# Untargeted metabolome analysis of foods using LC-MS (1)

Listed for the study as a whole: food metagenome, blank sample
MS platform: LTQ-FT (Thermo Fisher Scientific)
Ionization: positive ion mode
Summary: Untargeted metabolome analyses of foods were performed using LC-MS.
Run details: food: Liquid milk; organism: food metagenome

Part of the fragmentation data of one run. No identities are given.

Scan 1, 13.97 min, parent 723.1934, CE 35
1) 383.2889 729
2) 425.2692 730
3) 532.6899 999

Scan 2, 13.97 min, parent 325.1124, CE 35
1) 144.9458 31
2) 162.9835 187
3) 268.1588 999
4) 269.2509 659
5) 270.8640 34
6) 288.9045 78
7) 306.9496 22

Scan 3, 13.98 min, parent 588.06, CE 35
1) 197.9728 165
2) 209.1238 35
3) 245.3101 43
4) 275.1639 151
5) 276.1643 226
6) 287.1498 43
7) 306.3809 235
8) 332.2644 55
9) 335.0061 63
10) 378.0621 88
11) 395.2823 37
12) 396.2233 255
13) 497.5619 183
14) 541.8585 129
15) 544.0727 999
16) 569.9158 199

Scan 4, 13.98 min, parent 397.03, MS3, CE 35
1) 228.8990 47
2) 277.0647 351
3) 288.7834 77
4) 294.7338 87
5) 306.9218 49
6) 318.9751 144
7) 331.0301 472
8) 336.8593 999
9) 348.9656 398
10) 379.1290 96

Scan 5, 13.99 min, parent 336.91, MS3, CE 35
1) 277.0160 999

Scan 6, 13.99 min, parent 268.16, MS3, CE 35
1) 212.0271 999
2) 212.8988 29
3) 252.1104 60

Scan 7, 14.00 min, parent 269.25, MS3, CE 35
1) 212.1311 396
2) 213.1398 999
3) 253.1131 55

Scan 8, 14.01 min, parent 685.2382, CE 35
1) 269.9961 23
2) 306.7431 77
3) 324.8602 419
4) 342.8909 624
5) 375.9905 58
6) 430.2511 68
7) 486.5773 198
8) 504.9640 133
9) 648.4263 42
10) 649.2279 289
11) 665.9036 34
12) 666.9208 999

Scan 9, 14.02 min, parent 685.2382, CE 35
1) 325.2831 109
2) 343.0477 179
3) 345.1723 179
4) 487.5187 177
5) 495.0632 999
6) 533.7048 235
7) 589.1274 857
8) 650.9908 238
9) 669.3132 103

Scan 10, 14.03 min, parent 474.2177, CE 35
1) 144.9177 36
2) 162.8118 371
3) 271.1028 28
4) 288.7552 83
5) 302.6699 49
6) 324.8279 999
7) 343.0668 527
8) 456.2750 62

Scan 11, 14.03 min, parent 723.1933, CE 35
1) 381.3325 146
2) 383.3062 999
3) 412.6841 39
4) 532.9852 413
5) 544.4139 43
6) 545.1454 74
7) 611.3415 88
8) 626.9023 74

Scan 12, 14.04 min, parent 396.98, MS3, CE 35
1) 228.8284 24
2) 270.8685 23
3) 277.0395 289
4) 289.1620 23
5) 306.9915 29
6) 318.8903 82
7) 330.9143 280
8) 336.9013 999
9) 349.0750 261
10) 379.0532 33

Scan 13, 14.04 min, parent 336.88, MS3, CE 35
1) 277.0434 999

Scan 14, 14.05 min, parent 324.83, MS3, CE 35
1) 162.6857 681
2) 307.1743 999

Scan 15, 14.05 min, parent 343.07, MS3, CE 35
1) 221.8651 409
2) 324.7565 999

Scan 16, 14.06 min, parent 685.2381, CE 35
1) 280.1758 54
2) 288.8694 56
3) 291.2986 51
4) 324.9783 182
5) 342.9742 949
6) 375.7689 34
7) 486.5430 66
8) 487.2215 187
9) 504.8098 390
10) 569.5834 89
11) 613.2527 70
12) 648.6549 462
13) 666.4046 351
14) 667.0712 999

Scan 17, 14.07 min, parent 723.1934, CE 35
1) 381.1405 999
2) 522.3177 145
3) 547.5571 118
4) 564.7565 27
5) 598.4915 43
6) 704.2466 45

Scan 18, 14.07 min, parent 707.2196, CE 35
1) 365.1720 999

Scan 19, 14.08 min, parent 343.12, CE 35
1) 162.8855 177
2) 324.8561 999

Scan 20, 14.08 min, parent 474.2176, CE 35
1) 144.8185 43
2) 162.9474 432
3) 180.8327 34
4) 289.0417 26
5) 306.7093 65
6) 324.3481 112
7) 325.0005 999
8) 342.9996 528

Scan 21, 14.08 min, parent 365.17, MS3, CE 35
1) 184.9410 26
2) 203.0408 94
3) 245.2115 40
4) 305.0776 999
5) 335.1702 21
6) 347.1347 673

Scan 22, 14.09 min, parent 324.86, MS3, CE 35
1) 162.8761 866
2) 259.2133 999
3) 306.7808 520

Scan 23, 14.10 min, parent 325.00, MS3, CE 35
1) 127.2225 94
2) 162.8885 999
3) 271.3516 843
4) 306.7007 463

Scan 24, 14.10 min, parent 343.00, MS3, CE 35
1) 94.0667 59
2) 324.8262 999

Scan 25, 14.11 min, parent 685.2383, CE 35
1) 199.1284 43
2) 274.1465 62
3) 306.2188 31
4) 310.3300 64
5) 324.8131 519
6) 342.9125 999
7) 383.0544 45
8) 429.2350 104
9) 486.6504 158
10) 487.3370 130
11) 504.6118 408
12) 576.9485 29
13) 586.2536 82
14) 648.9025 280
15) 666.4418 344
16) 667.1456 415

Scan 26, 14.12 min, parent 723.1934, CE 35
1) 381.1148 999
2) 704.9667 24

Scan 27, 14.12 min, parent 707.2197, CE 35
1) 365.1923 999

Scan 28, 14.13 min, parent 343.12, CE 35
1) 162.9197 144
2) 180.7977 65
3) 306.1167 31
4) 324.8851 999

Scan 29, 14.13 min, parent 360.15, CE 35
1) 325.0901 41
2) 342.9277 999

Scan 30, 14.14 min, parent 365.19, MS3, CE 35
1) 184.9823 35
2) 203.0337 71
3) 245.1350 46
4) 305.1542 999
5) 335.2969 82
6) 347.1805 767

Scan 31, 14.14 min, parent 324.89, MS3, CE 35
1) 144.9823 229
2) 162.9457 999
3) 164.3667 580
4) 209.7197 330
5) 271.1600 594
6) 289.1531 370
7) 306.8572 627

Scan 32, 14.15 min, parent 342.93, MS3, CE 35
1) 162.4015 51
2) 325.0151 999

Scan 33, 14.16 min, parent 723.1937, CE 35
1) 277.8670 20
2) 338.9611 62
3) 381.0797 999
4) 533.6995 41
5) 586.2146 29
6) 624.1539 27
7) 624.8447 44

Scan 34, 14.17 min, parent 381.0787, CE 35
1) 249.1569 304
2) 291.2157 131
3) 337.0985 427
4) 363.0237 999

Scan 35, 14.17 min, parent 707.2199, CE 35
1) 365.1796 999

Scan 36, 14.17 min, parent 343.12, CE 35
1) 126.8850 21
2) 162.9256 188
3) 180.9220 51
4) 270.9798 21
5) 288.8703 27
6) 324.2914 165
7) 324.9279 999

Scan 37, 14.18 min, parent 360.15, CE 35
1) 324.7698 72
2) 342.9367 999

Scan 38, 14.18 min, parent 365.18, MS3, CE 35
1) 184.9858 53
2) 203.2101 122
3) 286.9667 40
4) 305.1578 999
5) 347.1131 647

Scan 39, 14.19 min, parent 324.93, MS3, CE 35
1) 162.9722 999
2) 288.6921 165

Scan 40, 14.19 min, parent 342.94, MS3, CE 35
1) 324.8335 999
